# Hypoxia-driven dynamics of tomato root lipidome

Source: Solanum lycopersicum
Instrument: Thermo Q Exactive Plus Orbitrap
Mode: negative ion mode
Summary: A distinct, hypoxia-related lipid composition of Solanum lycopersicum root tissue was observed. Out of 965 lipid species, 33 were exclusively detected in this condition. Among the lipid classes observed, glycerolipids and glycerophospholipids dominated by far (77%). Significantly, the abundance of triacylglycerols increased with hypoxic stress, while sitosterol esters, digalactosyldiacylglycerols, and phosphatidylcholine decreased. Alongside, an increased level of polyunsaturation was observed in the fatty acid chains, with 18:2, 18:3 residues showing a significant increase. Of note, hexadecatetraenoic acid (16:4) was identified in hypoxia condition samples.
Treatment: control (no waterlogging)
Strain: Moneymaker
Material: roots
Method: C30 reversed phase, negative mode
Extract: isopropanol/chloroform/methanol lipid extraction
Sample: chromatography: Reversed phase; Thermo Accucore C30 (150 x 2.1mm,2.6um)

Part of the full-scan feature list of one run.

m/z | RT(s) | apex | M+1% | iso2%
333.8561 | 911 | 1.4e5 | - | -
417.8761 | 911 | 1.2e5 | - | -
260.8992 | 911 | 1.2e5 | - | -
335.8563 | 911 | 1.0e5 | - | -
629.1272 | 911 | 9.0e4 | - | -
144.9284 | 911 | 8.3e4 | - | -
418.8767 | 911 | 6.4e4 | - | -
259.9008 | 912 | 4.7e5 | 7 | -
256.9064 | 912 | 2.2e5 | - | -
134.9207 | 912 | 2.2e5 | - | -
112.9804 | 912 | 1.8e5 | - | -
334.8550 | 912 | 1.7e5 | - | -
198.8638 | 912 | 1.5e5 | - | -
330.8572 | 912 | 1.5e5 | 13 | 83
200.8509 | 912 | 1.2e5 | - | -
338.8579 | 912 | 8.9e4 | - | -
144.9164 | 912 | 7.4e4 | - | -
202.8569 | 912 | 7.4e4 | - | -
242.9058 | 912 | 5.8e4 | - | -
244.8488 | 912 | 5.7e4 | - | -
134.8935 | 914 | 6.4e5 | - | -
112.9809 | 914 | 1.6e5 | - | -
158.9676 | 914 | 1.5e5 | - | -
158.9688 | 914 | 1.5e5 | - | -
115.9594 | 914 | 1.3e5 | - | -
116.8855 | 914 | 8.7e4 | - | -
116.9315 | 914 | 8.6e4 | - | -
585.4105 | 914 | 7.9e4 | - | -
116.9681 | 914 | 7.9e4 | - | -
144.9780 | 914 | 5.7e4 | - | -
159.0398 | 915 | 1.2e5 | - | -
122.0235 | 915 | 1.0e5 | - | -
158.9801 | 915 | 9.2e4 | - | -
483.1961 | 915 | 6.7e4 | - | -
158.9654 | 915 | 6.5e4 | - | -
597.1891 | 917 | 1.9e5 | - | -
158.9813 | 917 | 1.4e5 | - | -
726.4987 | 917 | 9.4e4 | 47 | -
643.1790 | 919 | 3.5e5 | 49 | 18
146.9223 | 919 | 2.9e5 | - | -
